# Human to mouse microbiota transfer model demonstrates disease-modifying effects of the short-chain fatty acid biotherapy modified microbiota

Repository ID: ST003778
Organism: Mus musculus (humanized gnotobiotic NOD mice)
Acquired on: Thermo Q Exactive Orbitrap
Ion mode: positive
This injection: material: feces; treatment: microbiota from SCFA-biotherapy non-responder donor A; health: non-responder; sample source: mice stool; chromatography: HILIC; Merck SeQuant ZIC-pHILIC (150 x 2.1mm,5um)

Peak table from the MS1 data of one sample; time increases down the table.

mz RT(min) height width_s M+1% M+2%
304.1652 10.15 4.3e6 24 - -
282.0966 10.15 3.3e6 24 - -
159.0281 10.15 2.6e6 12 - -
268.0815 10.15 1.9e6 33 - -
114.0551 10.15 1.8e6 24 - -
172.1085 10.15 1.2e6 23 - -
277.1400 10.15 1.1e6 27 - -
243.0867 10.17 5.0e6 70 - -
114.0664 10.17 4.9e6 14 - -
169.0692 10.17 1.4e6 13 - -
337.1391 10.18 4.8e6 34 25 -
302.0927 10.18 1.1e6 23 - -
243.0980 10.20 2.7e6 28 - -
279.1708 10.20 1.5e6 24 - -
216.1346 10.20 1.4e6 17 - -
244.1296 10.21 4.5e6 34 - -
160.0607 10.21 2.2e6 15 - -
364.1372 10.21 1.8e6 10 - -
542.3429 10.21 1.2e6 39 - -
247.0801 10.23 2.6e6 21 - -
286.1416 10.23 2.1e6 20 - -
307.1654 10.23 1.4e6 27 - -
414.1622 10.23 1.1e6 10 - -
226.1189 10.24 2.6e6 15 - -
352.1391 10.24 1.5e6 19 - -
263.1022 10.24 1.4e6 24 - -
202.0538 10.24 1.3e6 11 - -
222.0879 10.26 5.0e6 29 - -
250.0812 10.26 2.4e6 14 - -
284.1362 10.27 2.0e6 15 - -
280.1043 10.27 1.2e6 49 - -
274.0924 10.29 4.6e6 38 - -
455.1890 10.29 4.6e6 12 - -
198.0877 10.29 2.9e6 25 - -
151.0968 10.29 1.5e6 19 - -
199.0718 10.29 1.3e6 30 - -
268.1546 10.29 1.3e6 23 - -
208.0716 10.29 1.1e6 23 - -
181.0975 10.30 1.9e6 19 - -
206.0453 10.30 1.5e6 13 - -
178.0615 10.32 3.5e6 14 - -
192.1238 10.32 2.4e6 17 - -
238.0939 10.32 2.0e6 28 - -
344.1467 10.32 1.8e6 20 - -
350.1239 10.32 1.8e6 41 - -
189.1239 10.32 1.6e6 25 - -
173.0798 10.32 1.5e6 21 - -
255.1072 10.32 1.1e6 33 - -
239.1132 10.33 5.3e6 25 - -
218.0927 10.33 4.3e6 23 - -
398.1440 10.33 3.8e6 31 - -
218.0487 10.33 1.9e6 24 - -
115.0868 10.35 3.7e6 14 - -
212.1041 10.35 3.5e6 15 - -
196.0044 10.35 1.9e6 13 - -
318.1179 10.35 1.4e6 110 - -
326.1606 10.35 1.3e6 14 - -
375.1769 10.35 1.2e6 17 - -
465.1963 10.35 1.1e6 19 - -
184.1084 10.35 1.1e6 12 - -
348.1287 10.35 1.1e6 34 - -
309.1447 10.36 4.2e6 24 32 -
215.0923 10.36 1.8e6 30 - -
350.1819 10.36 1.3e6 32 - -
284.1490 10.36 1.2e6 23 - -
312.1079 10.38 2.7e6 85 - -
447.2163 10.38 2.4e6 17 - -
328.1241 10.38 2.4e6 16 - -
264.0867 10.38 2.1e6 18 - -
415.1720 10.38 1.3e6 62 - -
294.0955 10.39 3.4e6 28 - -
321.1060 10.39 2.9e6 24 - -
291.1197 10.39 1.3e6 32 - -
382.1496 10.39 1.3e6 27 - -
157.0612 10.39 1.1e6 14 - -
155.0455 10.41 1.7e6 13 - -
169.0613 10.41 1.4e6 17 - -
332.1694 10.41 1.2e6 17 - -
159.0652 10.41 1.2e6 22 - -
303.1378 10.41 1.1e6 15 - -
323.1240 10.42 4.0e6 39 - -
221.0926 10.42 2.7e6 39 - -
138.0189 10.42 1.9e6 12 - -
291.1555 10.42 1.7e6 58 - -
391.1871 10.42 1.4e6 15 - -
305.1166 10.42 1.3e6 15 - -
401.1670 10.42 1.2e6 34 - -
314.1390 10.42 1.1e6 6 - -
132.0657 10.44 3.7e6 15 - -
129.0548 10.44 1.9e6 54 - -
263.1324 10.44 1.8e6 49 - -
352.1596 10.44 1.8e6 18 - -
243.6558 10.44 1.7e6 16 - -
286.1125 10.44 1.3e6 23 - -
261.1644 10.44 1.2e6 9 - -
356.1330 10.44 1.2e6 10 - -
306.1816 10.45 1.2e6 24 - -
179.0819 10.45 1.2e6 14 - -
166.0925 10.45 1.2e6 12 - -
329.1477 10.47 2.1e6 20 - -
188.1034 10.48 4.2e6 29 - -
141.0735 10.48 3.3e6 8 - -
232.1296 10.48 2.3e6 54 - -
370.2080 10.48 2.2e6 18 - -
486.3044 10.48 1.2e6 18 - -
467.2511 10.50 2.1e6 15 - -
326.1830 10.50 1.5e6 15 - -
420.1863 10.50 1.4e6 9 - -
203.0556 10.50 1.2e6 18 - -
138.0549 10.50 1.2e6 54 - -
341.1690 10.51 5.2e6 15 19 -
141.0475 10.51 2.8e6 5 - -
130.0501 10.51 2.4e6 36 - -
404.1545 10.51 1.3e6 17 - -
323.1610 10.51 1.2e6 20 - -
236.1033 10.53 3.8e6 16 - -
347.0951 10.53 3.1e6 17 - -
335.1815 10.53 2.1e6 9 - -
410.2017 10.53 1.9e6 17 - -
92.1103 10.53 1.8e6 15 - -
456.2082 10.53 1.5e6 15 - -
215.1394 10.53 1.1e6 24 - -
162.1129 10.54 5.0e6 22 - -
280.1178 10.54 3.0e6 18 - -
197.0925 10.54 2.6e6 20 - -
220.0829 10.54 1.6e6 24 - -
192.0875 10.54 1.1e6 15 - -
322.1402 10.56 5.3e6 22 35 -
370.1622 10.56 3.8e6 18 - -
141.0749 10.56 3.8e6 15 - -
141.0866 10.56 3.0e6 6 - -
399.2082 10.56 2.1e6 19 - -
354.2077 10.56 1.4e6 11 - -
372.0750 10.56 1.4e6 13 - -
440.2122 10.56 1.1e6 15 - -
483.2477 10.57 1.5e6 14 - -
241.1551 10.57 1.2e6 51 - -
142.0865 10.57 1.2e6 21 - -
204.1235 10.59 2.4e6 15 - -
219.0973 10.59 1.4e6 51 - -
170.0928 10.59 1.3e6 14 - -
250.0719 10.59 1.2e6 15 - -
161.5978 10.59 1.1e6 7 - -
251.1029 10.60 5.4e6 38 - -
245.1129 10.60 4.9e6 28 - -
141.0776 10.60 3.3e6 14 - -
146.0715 10.60 3.3e6 24 - -
303.1552 10.60 2.8e6 18 - -
206.0664 10.60 2.7e6 15 - -
291.1338 10.60 2.0e6 14 - -
217.1076 10.60 1.9e6 43 - -
267.0967 10.60 1.8e6 31 - -
256.1291 10.60 1.7e6 11 - -
379.1809 10.60 1.7e6 48 - -
424.1816 10.60 1.6e6 35 - -
361.1613 10.60 1.3e6 17 - -
141.0238 10.60 1.2e6 6 - -
209.0925 10.60 1.1e6 17 - -
213.0775 10.62 3.4e6 18 - -
243.1345 10.62 1.9e6 20 - -
359.1584 10.62 1.7e6 20 - -
95.0604 10.62 1.6e6 14 - -
400.1577 10.62 1.5e6 14 - -
358.1118 10.62 1.2e6 30 - -
437.2404 10.62 1.2e6 13 - -
245.1497 10.62 1.1e6 21 - -
250.1289 10.63 5.4e6 23 - -
348.1777 10.63 5.1e6 27 25 -
314.1594 10.63 3.8e6 80 - -
142.0633 10.63 3.7e6 14 - -
211.1180 10.63 2.6e6 18 - -
250.1435 10.63 1.9e6 16 - -
156.0770 10.63 1.6e6 20 - -
193.1422 10.63 1.3e6 48 - -
163.0481 10.63 1.3e6 16 - -
236.0787 10.63 1.1e6 10 - -
355.2229 10.65 3.4e6 18 - -
231.0976 10.65 2.3e6 18 - -
310.1282 10.65 2.0e6 25 - -
345.2502 10.65 1.5e6 20 - -
179.0822 10.65 1.5e6 5 - -
172.0608 10.65 1.1e6 6 - -
241.0911 10.65 1.1e6 7 - -
164.0921 10.66 5.2e6 20 - -
141.0467 10.66 1.9e6 10 - -
222.1128 10.66 1.7e6 23 - -
280.0926 10.66 1.3e6 24 - -
420.1608 10.66 1.3e6 18 - -
351.1547 10.66 1.1e6 17 - -
233.1005 10.68 3.5e6 15 - -
141.0859 10.68 2.3e6 5 - -
263.1021 10.68 1.2e6 20 - -
365.1557 10.68 1.1e6 5 - -
189.0875 10.69 5.6e6 35 - -
146.0814 10.69 3.1e6 23 - -
308.1344 10.69 3.0e6 25 - -
217.0981 10.69 2.6e6 18 - -
277.0921 10.69 1.5e6 18 - -
175.1082 10.69 1.2e6 24 - -
159.0767 10.71 5.2e6 21 - -
262.0982 10.71 2.1e6 39 - -
317.1346 10.71 1.4e6 59 - -
299.0739 10.71 1.2e6 22 - -
192.0661 10.71 1.1e6 14 - -
246.1452 10.72 3.5e6 21 - -
208.0278 10.72 2.5e6 8 - -
223.1081 10.72 2.2e6 45 - -
333.1335 10.72 2.0e6 15 - -
320.1341 10.72 1.3e6 17 - -
186.1130 10.74 5.7e6 15 - -
298.1493 10.74 4.4e6 13 - -
208.0977 10.74 3.9e6 8 - -
316.1518 10.74 1.6e6 24 - -
350.1614 10.74 1.2e6 12 - -
221.1126 10.74 1.1e6 13 - -
368.1327 10.76 3.8e6 16 - -
222.1340 10.76 3.5e6 16 - -
194.1028 10.76 3.1e6 15 - -
356.1476 10.76 1.5e6 29 - -
211.0699 10.76 1.3e6 24 - -
208.0403 10.77 3.4e6 13 - -
329.1339 10.77 2.8e6 15 - -
438.0993 10.77 2.5e6 11 - -
325.1393 10.77 2.4e6 134 - -
234.0874 10.77 2.1e6 12 - -
232.0819 10.77 1.6e6 50 - -
298.0907 10.77 1.5e6 34 - -
415.1144 10.77 1.4e6 9 - -
181.0974 10.77 1.1e6 8 - -
167.0819 10.79 4.8e6 15 - -
201.0875 10.79 2.1e6 46 - -
341.1843 10.79 1.5e6 25 - -
200.1032 10.79 1.4e6 24 - -
266.1604 10.79 1.3e6 14 - -
264.1451 10.79 1.2e6 13 - -
96.0444 10.79 1.2e6 6 - -
205.1188 10.79 1.2e6 25 - -
252.1596 10.79 1.2e6 14 - -
300.1200 10.80 4.0e6 20 - -
214.0714 10.80 3.2e6 27 - -
371.1448 10.80 1.3e6 34 - -
350.1818 10.80 1.3e6 18 - -
361.1679 10.82 2.8e6 26 - -
244.1547 10.82 2.0e6 14 - -
302.0930 10.82 1.9e6 27 - -
508.1434 10.82 1.8e6 16 - -
498.1234 10.82 1.7e6 11 - -
165.0761 10.82 1.6e6 28 - -
292.0861 10.82 1.2e6 11 - -
271.0813 10.83 3.8e6 18 - -
187.0582 10.83 3.7e6 16 - -
208.0339 10.83 2.4e6 7 - -
134.0602 10.83 1.7e6 15 - -
303.1054 10.83 1.5e6 17 - -
333.1153 10.83 1.2e6 32 - -
359.1445 10.83 1.1e6 8 - -
214.1190 10.85 3.0e6 17 - -
208.1180 10.85 1.7e6 22 - -
144.0446 10.85 1.4e6 14 - -
126.0664 10.85 1.4e6 11 - -
253.0696 10.85 1.3e6 32 - -
168.0771 10.85 1.2e6 13 - -
451.1334 10.85 1.2e6 5 - -
225.1226 10.85 1.2e6 51 - -
246.0166 10.85 1.1e6 10 - -
288.1435 10.86 5.0e6 19 - -
252.0247 10.86 4.5e6 18 - -
342.1553 10.86 4.0e6 23 - -
392.1552 10.86 3.9e6 36 - -
175.0794 10.86 3.0e6 13 - -
290.0867 10.86 2.0e6 15 - -
349.1515 10.86 1.8e6 10 - -
188.1286 10.86 1.8e6 29 - -
383.1816 10.86 1.5e6 17 - -
148.0394 10.86 1.3e6 14 - -
247.0809 10.86 1.2e6 29 - -
207.9848 10.86 1.2e6 12 - -
409.1697 10.86 1.1e6 5 - -
227.1281 10.88 3.5e6 14 - -
453.2352 10.88 3.4e6 15 - -
265.1184 10.88 3.3e6 18 - -
266.0888 10.88 2.5e6 21 - -
324.1101 10.88 1.8e6 32 - -
184.0722 10.88 1.7e6 20 - -
452.1770 10.88 1.6e6 87 - -
417.2014 10.88 1.4e6 37 - -
346.1118 10.88 1.3e6 11 - -
383.1442 10.88 1.2e6 15 - -
260.1028 10.88 1.1e6 15 - -
249.1089 10.88 1.1e6 7 - -
217.1183 10.89 5.7e6 22 - -
202.1190 10.89 4.0e6 22 - -
198.0874 10.89 2.9e6 17 - -
184.1086 10.89 2.8e6 12 - -
222.0876 10.89 2.5e6 18 - -
282.1331 10.91 3.3e6 17 - -
257.1248 10.91 2.7e6 13 - -
142.0502 10.91 1.7e6 16 - -
356.1331 10.91 1.7e6 18 - -
294.0973 10.91 1.4e6 39 - -
424.1813 10.91 1.4e6 32 - -
341.2624 10.91 1.3e6 9 - -
279.1078 10.91 1.1e6 34 - -
295.1424 10.92 5.5e6 13 - -
373.1598 10.92 3.0e6 33 - -
406.1711 10.92 1.5e6 61 - -
272.1249 10.94 3.3e6 67 - -
348.1291 10.94 1.1e6 8 - -
305.1499 10.95 2.9e6 17 - -
182.0933 10.95 1.3e6 11 - -
334.1763 10.97 3.9e6 15 - -
237.1350 10.97 1.9e6 15 - -
400.1792 10.97 1.6e6 29 - -
422.1653 10.97 1.2e6 21 - -
401.1921 10.97 1.1e6 10 - -
565.1558 10.98 2.9e6 23 - -
248.1496 10.98 1.8e6 18 - -
225.0981 10.98 1.7e6 24 - -
368.1712 10.98 1.6e6 18 - -
304.1760 10.98 1.6e6 17 - -
227.1139 10.98 1.5e6 19 - -
214.1079 11.00 4.5e6 24 - -
148.0607 11.00 3.1e6 14 - -
289.1128 11.00 2.9e6 30 - -
295.1654 11.00 2.5e6 23 - -
151.0811 11.00 2.2e6 15 - -
159.0637 11.00 1.4e6 31 - -
262.0926 11.00 1.1e6 11 - -
375.1921 11.01 5.0e6 15 - -
260.1495 11.01 4.4e6 13 - -
179.1070 11.01 2.0e6 12 - -
382.1625 11.01 1.7e6 27 - -
347.1813 11.01 1.3e6 17 - -
186.0879 11.01 1.2e6 7 - -
86.0965 11.03 4.5e6 16 - -
243.1231 11.03 3.9e6 14 - -
297.1811 11.03 3.0e6 17 - -
228.0983 11.03 3.0e6 23 - -
199.0801 11.03 2.0e6 32 - -
225.1124 11.03 1.9e6 15 - -
386.1435 11.03 1.6e6 25 - -
382.1972 11.03 1.3e6 31 - -
456.2106 11.03 1.3e6 20 - -
399.1759 11.04 4.8e6 25 - -
265.1050 11.04 3.3e6 13 - -
196.0610 11.04 2.9e6 49 - -
178.0715 11.04 2.7e6 22 - -
421.1591 11.04 2.0e6 23 - -
241.1066 11.04 1.7e6 37 - -
335.1451 11.04 1.5e6 24 - -
185.0643 11.04 1.5e6 37 - -
340.1405 11.04 1.2e6 12 - -
210.0767 11.06 4.9e6 37 - -
271.1287 11.06 3.0e6 57 - -
214.0912 11.06 1.6e6 36 - -
417.2002 11.06 1.5e6 8 - -
363.1557 11.06 1.2e6 56 - -
332.1507 11.07 3.7e6 25 - -
278.0901 11.07 3.3e6 27 - -
213.0870 11.07 3.2e6 29 - -
322.1497 11.07 1.6e6 25 - -
376.1952 11.07 1.5e6 17 - -
242.1390 11.07 1.5e6 52 - -
328.1584 11.07 1.2e6 6 - -
411.1867 11.07 1.1e6 13 - -
334.0919 11.09 2.4e6 16 - -
255.1455 11.09 1.8e6 18 - -
114.0552 11.09 1.8e6 27 - -
277.1552 11.09 1.6e6 11 - -
338.1226 11.09 1.1e6 28 - -
431.2143 11.09 1.1e6 13 - -
183.0748 11.10 2.9e6 14 - -
327.1537 11.10 2.6e6 39 - -
397.1617 11.10 1.4e6 63 - -
188.1286 11.10 1.2e6 7 - -
236.0671 11.12 2.4e6 15 - -
118.0946 11.12 1.5e6 15 - -
906.4939 11.12 1.2e6 17 - -
288.1222 11.12 1.1e6 11 - -
176.0922 11.13 5.0e6 19 - -
227.0534 11.13 1.8e6 17 - -
285.1446 11.13 1.7e6 70 - -
292.1657 11.13 1.5e6 19 - -
371.1821 11.13 1.5e6 26 - -
147.0767 11.13 1.4e6 27 - -
416.1553 11.13 1.4e6 14 - -
187.0718 11.15 2.8e6 18 - -
362.1571 11.15 2.7e6 25 - -
412.1460 11.15 2.7e6 24 - -
278.1497 11.15 2.6e6 16 - -
118.0767 11.15 1.9e6 5 - -
231.0866 11.16 2.2e6 30 - -
281.1452 11.16 1.6e6 21 - -
396.1297 11.16 1.6e6 28 - -
203.1395 11.16 1.4e6 22 - -
385.1606 11.16 1.4e6 35 - -
316.1017 11.16 1.3e6 27 - -
387.1870 11.16 1.2e6 15 - -
204.0331 11.18 4.9e6 16 - -
328.1011 11.18 1.3e6 54 - -
